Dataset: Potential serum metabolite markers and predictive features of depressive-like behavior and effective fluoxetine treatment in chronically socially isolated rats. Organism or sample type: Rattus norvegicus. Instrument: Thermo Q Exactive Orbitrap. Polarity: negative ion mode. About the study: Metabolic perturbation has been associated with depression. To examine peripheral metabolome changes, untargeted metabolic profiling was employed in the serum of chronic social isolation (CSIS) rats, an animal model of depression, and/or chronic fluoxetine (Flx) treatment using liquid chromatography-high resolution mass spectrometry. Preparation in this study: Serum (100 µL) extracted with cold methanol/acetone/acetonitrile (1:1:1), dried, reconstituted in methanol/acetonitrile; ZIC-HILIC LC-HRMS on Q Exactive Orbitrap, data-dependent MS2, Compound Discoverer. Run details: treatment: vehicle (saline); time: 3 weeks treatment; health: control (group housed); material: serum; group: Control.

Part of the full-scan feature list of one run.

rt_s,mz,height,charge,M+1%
82,229.1448,5.3e5,-,-
82,437.2908,4.4e5,-,-
82,143.0725,4.1e5,-,-
82,351.2177,4.1e5,-,-
82,225.1138,2.9e5,-,-
82,414.2134,2.5e5,-,-
82,145.0882,2.3e5,-,-
82,223.0981,2.1e5,-,-
82,199.0984,2.0e5,-,-
82,369.2286,2.0e5,-,-
82,153.0569,1.3e5,-,-
82,430.2081,1.1e5,-,-
82,375.2177,1.0e5,-,-
82,353.2334,1.0e5,-,-
82,349.2021,8.3e4,-,-
82,173.1191,8.0e4,-,-
82,243.1239,7.5e4,-,-
82,377.2334,7.1e4,-,-
82,169.0880,6.3e4,-,-
82,122.0261,5.9e4,-,-
82,152.0364,5.6e4,-,-
82,194.0829,5.4e4,-,-
82,251.1291,3.5e4,-,-
82,239.1292,3.1e4,-,-
82,283.1549,2.7e4,-,-
82,281.1393,1.8e4,-,-
85,113.0258,1.5e5,-,-
85,143.1088,1.2e5,-,-
85,197.0826,6.9e4,-,-
85,134.0009,3.4e4,-,-
88,367.2144,4.1e5,-,-
88,281.1592,4.0e5,-,-
92,161.0829,4.7e5,-,-
92,121.0309,4.4e5,-,-
92,136.8642,7.7e4,-,-
95,79.9572,4.4e5,-,-
95,197.8087,4.0e5,-,-
95,156.0677,3.5e5,-,-
95,195.8116,3.5e5,-,-
95,157.0515,3.5e5,-,-
